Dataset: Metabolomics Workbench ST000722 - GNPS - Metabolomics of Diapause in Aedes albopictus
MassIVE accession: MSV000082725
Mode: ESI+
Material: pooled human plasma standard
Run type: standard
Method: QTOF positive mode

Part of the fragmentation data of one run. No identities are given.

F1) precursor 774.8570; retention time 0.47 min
774.8538 999
594.8779 489
316.9208 485
496.9003 406
578.9008 359
676.8792 267
480.9211 175
398.9263 164
414.8942 154
332.8962 149

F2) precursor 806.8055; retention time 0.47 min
806.8066 999
610.8514 683
332.8924 522
512.8704 477
626.8273 379
528.8475 293
234.9168 278
708.8266 244
414.8971 243
316.9204 225

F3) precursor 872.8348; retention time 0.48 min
872.8438 999
594.8693 419
496.8975 388
316.9163 344
676.8892 236
692.8459 235
774.8431 233
234.9136 220
480.9243 179
578.8958 154

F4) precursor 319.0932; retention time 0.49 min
136.9404 999
138.9379 997
220.9403 637
218.9440 356
236.9169 335
274.9088 302
234.9150 238
221.0327 212
94.9307 197
220.9007 171

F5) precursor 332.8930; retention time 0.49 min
136.9395 999
234.9166 838
332.8953 343
235.0468 27
251.1011 24
289.0616 17
176.8744 11
234.1799 11

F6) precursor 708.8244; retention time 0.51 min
453.1663 999
425.1349 391
234.9189 263
512.8681 239
427.1213 168
610.9079 161
176.8796 159
332.8912 148
332.9081 144
428.9741 135

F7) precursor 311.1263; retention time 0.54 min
311.1266 999
293.2115 333
209.1125 109
275.2028 51
294.1710 48
237.1065 42
251.1797 37
114.8939 34
251.1234 34
255.1315 23

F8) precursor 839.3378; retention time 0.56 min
453.1664 999
425.1357 330
839.3397 141

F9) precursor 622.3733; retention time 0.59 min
622.3698 999
219.1730 845
387.1778 114
203.1418 49
453.1586 47
437.2042 33
415.2044 27
426.1360 24
208.1661 22
337.0922 22

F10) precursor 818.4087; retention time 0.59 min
415.2104 999
432.2370 557
818.4097 326
387.1788 291
404.2058 162
119.0854 88
281.1355 53
135.0803 24
267.1269 18
295.1190 16

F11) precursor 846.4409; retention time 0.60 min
415.2100 999
432.2365 491
846.4396 236
119.0858 105
281.1383 72
135.0802 31
397.2002 22
295.1166 21

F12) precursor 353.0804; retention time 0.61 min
353.0786 999
317.2364 23
310.2838 22
211.0976 18
336.2036 17
173.1316 17
59.0625 16
203.0139 14
112.9013 10
237.1545 10

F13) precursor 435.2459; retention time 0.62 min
418.2195 999
435.2452 256
120.0886 198
119.0868 187
135.0802 75
136.0833 75
121.0928 68
284.1481 37
137.0850 33
229.0016 32

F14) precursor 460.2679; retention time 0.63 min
460.2685 999
415.2127 360
119.0845 283
443.2032 130
135.0803 60
281.1422 41
397.2080 17
107.0858 11
295.1134 9
117.0692 8

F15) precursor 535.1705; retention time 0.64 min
453.1675 999
535.1702 106
437.1955 44

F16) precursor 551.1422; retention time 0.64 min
453.1667 999
551.1401 101
491.1166 10

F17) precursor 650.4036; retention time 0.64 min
650.4042 999
219.1737 552
415.2098 125
119.0853 33
203.1415 14
648.3215 12
281.1434 9
295.1161 8
135.0800 6
454.1730 6

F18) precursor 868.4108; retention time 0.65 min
453.1656 999
454.1700 883
452.7305 11
451.7274 10

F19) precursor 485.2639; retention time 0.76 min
485.2653 999
71.0620 312
467.3758 92
432.3650 72
450.3748 70
431.3487 46
450.3431 43
449.3741 39
406.3497 33
259.1880 13

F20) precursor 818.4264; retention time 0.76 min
415.2106 999
387.1917 969
818.4254 558
432.2385 394
404.2191 265
331.1280 131
119.0855 96
281.1380 63
801.4169 28
413.9048 24

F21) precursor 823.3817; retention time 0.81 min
437.1924 999
823.3761 619
409.1717 202
455.1676 43
453.1678 32
454.1715 22

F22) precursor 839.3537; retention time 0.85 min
453.1662 999
425.1462 620
839.3539 453
455.1658 91
454.1680 51
424.1559 39
423.1638 27
437.1923 19
425.2100 18
425.2553 16

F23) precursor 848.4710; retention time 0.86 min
416.2130 999
415.2109 661
417.2175 619
433.2410 288
432.2372 213
434.2448 189
119.0853 112
281.1378 63
282.1424 49
120.0888 44

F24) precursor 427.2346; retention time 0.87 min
427.2350 999
59.0628 211
391.3163 26
409.3208 24
410.3191 13
363.3224 12
119.0898 7
391.3328 5

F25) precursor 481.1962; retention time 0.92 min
481.1978 999
421.2174 104
425.1123 55
421.1820 32
464.3436 27
421.1412 18
401.2623 17
463.2096 15
195.0413 14
317.1163 14

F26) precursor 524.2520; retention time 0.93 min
451.1635 999
524.2498 198
395.1001 195
331.1300 99
507.2227 80
387.1921 77
433.1539 70
377.0913 51
450.1476 19
339.0394 17

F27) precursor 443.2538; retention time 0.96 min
443.2538 999
59.0622 274
389.3374 93
425.3655 42
147.1190 36
119.0862 32
407.3539 24
398.2072 13
408.3116 12
292.1328 10

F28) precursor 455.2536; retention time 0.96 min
455.2545 999
59.0625 193
453.7407 16
402.3133 7
395.1884 7

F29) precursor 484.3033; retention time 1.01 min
484.3061 999
431.3503 710
467.3716 684
449.3607 511
403.3543 428
413.3394 390
88.1124 321
389.3379 92
421.3700 52
395.3331 49

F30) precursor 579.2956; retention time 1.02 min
301.1410 999
579.2935 467
543.2822 31
421.1701 23
561.4310 17
509.2144 14
59.0627 13
123.0929 11

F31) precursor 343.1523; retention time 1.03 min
163.0754 999
343.1503 774
302.1436 762
105.0358 251
301.1360 113
326.2641 103
59.0621 53
261.1075 53
259.2332 53
240.2312 51

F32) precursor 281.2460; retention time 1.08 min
151.0291 999
150.0256 819
149.0224 583
207.0930 225
281.2471 170
206.0955 66
57.0705 57
263.2381 47
122.0296 34
205.0853 33

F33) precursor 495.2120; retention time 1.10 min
495.2127 999
184.0725 481
185.0755 105
477.3225 95
435.1516 42
124.9998 32
104.1058 24
86.1004 13
435.2003 13
478.3625 10

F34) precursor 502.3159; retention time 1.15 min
502.3097 999
88.1127 214
485.3817 101
467.3641 63
431.3568 39
263.2334 35
88.0780 30
281.2521 29
119.0885 27
59.0635 25

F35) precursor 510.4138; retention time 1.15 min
475.3761 999
493.3908 804
457.3624 795
439.3589 335
429.3734 137
343.2752 70
421.3481 67
331.2545 65
343.2573 65
359.3013 63

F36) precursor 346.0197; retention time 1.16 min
346.0204 999
302.0327 214
256.0306 98
214.0491 97
329.0022 83
284.0168 76
258.0334 65
98.9840 65
115.1245 57
329.0116 56

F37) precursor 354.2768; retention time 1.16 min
88.1115 999
354.2808 700
337.1792 150
59.0632 127
251.0089 108
187.1178 70
267.1692 69
159.1117 64
319.2630 61
337.2224 55

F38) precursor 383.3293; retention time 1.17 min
383.3308 999
301.1406 532
133.0630 63
231.1016 54
249.1200 20
157.1063 18
233.1197 16
59.0633 12
81.0721 11
366.3016 10

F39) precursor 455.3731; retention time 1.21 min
59.0629 999
419.3433 310
119.0842 153
437.3505 114
401.3474 102
133.0676 86
377.3344 73
395.3445 54
391.3556 54
177.1283 36

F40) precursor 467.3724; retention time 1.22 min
467.3763 999
431.3534 793
449.3587 788
413.3431 430
414.2996 181
432.3244 136
414.3203 133
403.3531 132
291.2341 112
407.1506 94

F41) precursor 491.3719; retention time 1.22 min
491.3695 999
473.3598 212
184.0742 140
432.2248 90
391.2910 40
347.2906 35
437.3378 24
124.9988 21
104.1058 20
377.2809 19

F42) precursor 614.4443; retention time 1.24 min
614.4421 999
227.1983 286
597.4202 112
555.1671 47
516.3053 34
597.4462 24
532.2794 19
597.1629 15
336.1191 13
541.0859 12

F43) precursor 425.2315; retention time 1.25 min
133.0652 999
291.1556 571
291.1703 315
85.0316 179
249.1142 146
141.0882 135
233.1128 113
372.3062 105
390.3187 86
135.0833 82

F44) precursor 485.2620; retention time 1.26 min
485.2683 999
468.3724 733
450.3621 728
432.3546 497
449.3711 216
71.0604 184
414.3437 166
476.8622 156
404.3647 152
414.3606 145

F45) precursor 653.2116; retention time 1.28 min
653.2097 999
59.0635 79
615.1832 42
483.2542 30
593.3214 25
184.0765 23
568.3536 16
618.4835 8

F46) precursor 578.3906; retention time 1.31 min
520.3389 999
578.3907 152
184.0728 137
502.3242 59
104.1076 19
451.1665 14

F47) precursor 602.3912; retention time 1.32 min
544.3398 999
602.3893 160
184.0731 99
526.3281 47
104.1074 24

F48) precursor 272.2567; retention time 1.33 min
272.2569 999
212.2375 466
87.0446 118
255.2386 88
255.1581 43
219.2141 37
254.2466 36
230.2531 27
219.1690 27
71.0864 23

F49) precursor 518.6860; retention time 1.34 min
184.0726 999
459.2395 595
483.3580 378
415.2129 350
482.3824 309
500.3156 307
104.1072 289
500.3777 262
501.4040 245
465.3801 236

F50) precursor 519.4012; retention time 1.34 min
519.4020 999
501.3924 707
502.3336 189
184.0707 156
403.3653 137
483.3848 119
405.2924 109
465.3810 97
403.3472 86
391.2838 67

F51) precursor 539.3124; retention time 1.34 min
539.3118 999
521.4208 233
502.3311 94
504.4126 80
104.1081 66
509.7664 58
455.1942 53
319.1959 47
503.4121 35
503.3965 30

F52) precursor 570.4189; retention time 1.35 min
184.0726 999
570.4252 760
227.2007 726
552.3388 396
553.3968 292
185.0768 120
104.1078 86
186.0770 59
509.1972 54
535.3890 43

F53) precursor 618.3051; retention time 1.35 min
618.3069 999
558.2875 155
455.1885 50
319.1981 48
502.2621 47
499.2107 30
104.1082 27
443.1833 26
439.1987 15
559.1698 11

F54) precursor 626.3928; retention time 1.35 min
568.3360 999
626.3956 134
184.0720 87
550.3300 52
591.4526 49
609.4963 34
104.1068 33
544.3220 30
507.2396 22
566.3349 19

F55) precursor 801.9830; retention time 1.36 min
542.3196 999
483.2490 251
801.9857 184
543.3248 89
520.3463 67
502.3281 58
544.3345 49
104.1074 38
520.3269 31
543.3070 30

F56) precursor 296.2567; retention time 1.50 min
149.0231 999
279.1590 246
205.0857 202
296.2574 63
121.0287 28

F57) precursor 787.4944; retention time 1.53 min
787.4868 999
518.3212 88
184.0745 58
496.3362 42
534.2795 34
542.3170 30
519.3312 28
559.2953 28
509.3457 27
520.3414 25

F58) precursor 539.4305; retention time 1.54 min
521.4211 999
539.4311 616
503.4054 325
391.3597 148
504.4238 113
522.4253 112
485.4012 93
467.3946 89
379.2812 84
486.3936 66

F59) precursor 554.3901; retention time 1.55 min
496.3399 999
184.0730 367
554.3923 158
478.3305 39

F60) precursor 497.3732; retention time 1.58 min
184.0732 999
185.0761 406
479.3325 354
104.1073 110
124.9998 71
314.2763 56
86.0971 40
105.1104 35
495.7660 32
420.2594 19
